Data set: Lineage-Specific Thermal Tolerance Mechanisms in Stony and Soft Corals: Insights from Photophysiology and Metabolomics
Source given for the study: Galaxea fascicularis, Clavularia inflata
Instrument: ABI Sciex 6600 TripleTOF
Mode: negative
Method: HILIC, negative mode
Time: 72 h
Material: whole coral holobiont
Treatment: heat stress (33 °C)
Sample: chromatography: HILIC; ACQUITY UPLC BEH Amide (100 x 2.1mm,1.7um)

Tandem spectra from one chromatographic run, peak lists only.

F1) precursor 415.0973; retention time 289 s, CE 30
59.0157:23 169.0947:32 171.0766:84 216.9988:18 253.0721:39 314.9772:22 355.0337:35 370.8838:12 371.1888:100

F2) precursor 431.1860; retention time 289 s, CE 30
59.0145:100 145.0944:17 396.1802:27

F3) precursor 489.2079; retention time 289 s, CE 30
128.0315:3 172.1084:16 184.0703:2 263.1128:3 281.1144:6 299.1462:7 445.2204:10 489.2047:100

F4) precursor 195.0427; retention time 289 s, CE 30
76.9696:7 79.9565:7 114.9773:6 116.9269:10 116.9314:6 158.9586:9 159.8909:76 176.8965:100

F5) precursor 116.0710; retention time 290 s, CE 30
42.0023:100

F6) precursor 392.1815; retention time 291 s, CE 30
59.0135:13 166.0827:21 200.0672:43 259.1555:13 260.1233:13 357.1418:100 357.1615:65

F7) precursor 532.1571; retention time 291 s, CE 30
61.9883:100 458.2483:8 488.2361:13 488.2531:4 514.0168:18 514.2379:13

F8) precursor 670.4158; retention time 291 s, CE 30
116.0713:11 626.3853:100 626.4160:8

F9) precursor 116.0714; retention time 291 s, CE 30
99.9314:100

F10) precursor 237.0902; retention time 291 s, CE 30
61.9897:6 79.9563:10 114.9685:25 116.9275:15 134.9578:11 158.9616:100 176.9693:14

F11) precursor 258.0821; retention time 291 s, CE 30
59.0156:18 61.9865:9 61.9964:9 116.0733:100

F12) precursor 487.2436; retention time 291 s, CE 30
382.2043:19 457.2155:20 487.2383:100

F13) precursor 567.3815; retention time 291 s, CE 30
242.1520:100

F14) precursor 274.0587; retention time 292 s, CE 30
59.0154:10 116.0715:100 156.9879:36 212.0266:48 213.9294:23 228.0027:6

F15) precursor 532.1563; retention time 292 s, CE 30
61.9888:100

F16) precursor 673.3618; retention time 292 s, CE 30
467.2845:2 629.3538:27 673.3711:100

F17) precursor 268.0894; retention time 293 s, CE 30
61.9890:53 81.0476:12 108.0576:64 120.0538:4 136.0889:100 150.0702:5 164.0812:19

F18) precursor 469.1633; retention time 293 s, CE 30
134.0472:100

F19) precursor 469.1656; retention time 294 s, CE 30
134.0468:100

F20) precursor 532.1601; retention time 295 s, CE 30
61.9885:100

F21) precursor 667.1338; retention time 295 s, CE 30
210.9989:1 667.1371:100

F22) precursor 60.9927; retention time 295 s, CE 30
61.0011:100

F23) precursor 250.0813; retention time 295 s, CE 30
249.9836:100 250.1452:29

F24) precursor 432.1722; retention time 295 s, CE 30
59.0140:41 128.0346:100

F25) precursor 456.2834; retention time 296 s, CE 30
130.0863:8 130.0991:8 131.0813:5 374.0222:14 412.2108:10 414.2876:10 439.2668:30 456.2881:100

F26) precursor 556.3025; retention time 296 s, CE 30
297.1579:5 512.2413:5 556.3032:100

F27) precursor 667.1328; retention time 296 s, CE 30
665.0353:1 667.1370:100

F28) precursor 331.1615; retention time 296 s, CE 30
61.9904:34 74.0255:8 129.0999:33 136.0867:100 164.0821:22 180.0755:33 186.1278:12 198.1257:4 200.1369:29 200.1478:8
208.0668:13 242.9092:9 248.9676:9 257.1574:21 258.9308:28

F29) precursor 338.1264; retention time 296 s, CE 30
58.9974:10 248.9791:100

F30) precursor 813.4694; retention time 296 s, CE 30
769.4694:2 795.4028:2 795.4839:17 813.4680:100

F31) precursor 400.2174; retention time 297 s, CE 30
87.0595:6 88.0412:29 97.0265:10 120.0169:11 158.0922:51 159.0736:16 214.1521:9 267.1774:14 285.1927:14 293.9190:4
300.0712:4 355.9274:12 400.2150:100

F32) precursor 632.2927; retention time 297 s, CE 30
59.0161:6 116.0720:11 265.1454:100 632.2872:82

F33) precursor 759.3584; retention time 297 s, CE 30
116.9331:10 627.3061:75 639.2969:38 741.3342:49 741.3676:100 759.3647:77

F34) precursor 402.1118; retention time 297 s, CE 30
61.9887:100 83.0145:8

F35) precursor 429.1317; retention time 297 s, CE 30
61.9885:100

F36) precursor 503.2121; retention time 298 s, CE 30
138.0544:49 261.1255:40 312.1589:73 374.2039:48 402.0728:100 459.2126:71 485.2403:73 503.2146:65

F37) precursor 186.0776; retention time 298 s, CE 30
43.0183:100 80.0510:34

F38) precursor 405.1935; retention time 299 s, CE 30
59.0147:24 61.9848:17 103.0544:24 118.0519:9 127.0536:5 187.1037:29 200.1376:18 244.1323:7 269.1567:35 283.1857:36
299.1403:62 301.1415:40 301.1566:22 313.1491:15 331.1518:100 331.1693:81 361.1662:48

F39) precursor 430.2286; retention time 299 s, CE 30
61.9895:44 74.0247:9 127.0478:6 144.0775:23 145.0613:14 214.1541:17 329.1755:11 342.2182:20 368.2155:7 384.9732:12
386.2035:100

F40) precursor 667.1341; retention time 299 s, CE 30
649.2537:1 665.0239:1 667.1376:100

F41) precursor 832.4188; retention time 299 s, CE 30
114.0601:1 757.8734:1 788.3884:6 832.4150:100

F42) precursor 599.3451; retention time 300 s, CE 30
61.9872:10 116.0689:7 323.1580:11 372.1853:12 412.2787:13 435.0297:33 470.2981:34 495.1968:38 537.2643:7 547.2734:7
555.2368:22 555.2913:30 564.3068:20 581.2671:8 581.2925:8 581.3203:100 581.3423:15

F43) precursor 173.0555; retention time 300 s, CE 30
76.9720:7 136.9369:100 154.9507:7

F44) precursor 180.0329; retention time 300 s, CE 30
41.8741:13 59.0156:30 72.0097:100

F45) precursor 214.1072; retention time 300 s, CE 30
100.9326:100

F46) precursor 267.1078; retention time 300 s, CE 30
98.9585:100

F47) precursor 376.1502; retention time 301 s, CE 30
148.0460:8 166.0898:16 216.9934:23 261.1234:41 341.1147:100

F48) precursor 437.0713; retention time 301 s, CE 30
337.0258:100

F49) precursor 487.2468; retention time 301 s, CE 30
443.2217:100

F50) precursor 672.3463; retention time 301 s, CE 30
612.3744:99 628.3541:100

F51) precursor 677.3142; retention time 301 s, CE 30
59.0137:5 580.2396:16 598.2493:66 659.3069:46 677.3227:100

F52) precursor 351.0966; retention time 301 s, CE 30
308.0839:100

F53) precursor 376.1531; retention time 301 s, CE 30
140.0700:15 148.0458:52 156.0482:8 165.1029:4 166.0925:25 222.1094:9 249.1259:5 261.1279:15 341.1136:100 341.1327:24

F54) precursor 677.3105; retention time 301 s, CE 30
568.2666:12 580.2515:6 598.2281:3 598.2523:25 615.2885:47 659.2896:47 659.3300:7 677.3157:100

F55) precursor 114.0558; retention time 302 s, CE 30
114.0519:100 114.0598:18

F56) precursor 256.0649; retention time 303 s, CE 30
61.9874:61 114.0538:100

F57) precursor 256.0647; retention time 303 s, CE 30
61.9874:100 89.0239:100

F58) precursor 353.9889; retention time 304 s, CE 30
61.9875:6 64.9477:6 70.0317:26 111.0192:39 114.0163:17 139.0154:100 148.0075:14

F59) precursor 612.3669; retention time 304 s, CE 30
201.1183:1 371.1925:4 371.2577:10 427.2672:31 428.2682:9 442.2892:8 481.2914:4 499.3212:9 594.3538:2 612.3726:100

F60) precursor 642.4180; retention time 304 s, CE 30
598.3923:100 624.3376:10 642.4213:75

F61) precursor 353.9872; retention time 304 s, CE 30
101.9998:7 111.0181:39 139.0158:100 148.0038:41

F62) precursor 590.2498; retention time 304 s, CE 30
560.2423:100 590.2509:39

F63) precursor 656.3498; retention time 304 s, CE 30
656.3492:100

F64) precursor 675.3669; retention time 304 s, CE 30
61.9895:41 251.0921:5 427.2706:6 612.3639:100 675.3716:54

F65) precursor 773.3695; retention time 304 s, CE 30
729.3834:100

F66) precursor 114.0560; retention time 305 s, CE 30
42.0008:100

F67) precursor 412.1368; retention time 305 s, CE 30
59.0134:6 78.9601:5 152.9959:100 325.1005:85

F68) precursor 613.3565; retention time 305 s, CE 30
114.0538:1 428.2438:4 428.2640:1 428.2751:1 429.3034:1 500.3200:1 522.6246:1 583.2687:2 613.3541:100

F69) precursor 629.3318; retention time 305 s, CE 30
401.2414:82 455.9631:65 599.3250:100 613.3521:25

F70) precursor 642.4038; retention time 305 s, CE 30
598.3889:25 642.4011:100

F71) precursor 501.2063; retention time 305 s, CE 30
113.0359:3 131.0427:6 148.0483:8 186.1258:8 285.1825:5 316.1294:13 342.2120:31 387.1843:4 400.9338:7 439.2292:5
457.2218:7 457.2414:40 457.3067:4 466.2400:7 471.2485:4 483.2068:4 483.2455:7 501.2044:100

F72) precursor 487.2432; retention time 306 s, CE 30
215.1177:16 270.1445:6 342.2069:9 413.2641:10 443.2123:13 443.2374:5 457.2364:100 469.2416:28 487.2480:69

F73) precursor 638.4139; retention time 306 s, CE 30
158.0817:7 242.1552:4 638.4069:100

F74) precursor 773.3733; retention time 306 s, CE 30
86.0412:8 773.3734:100
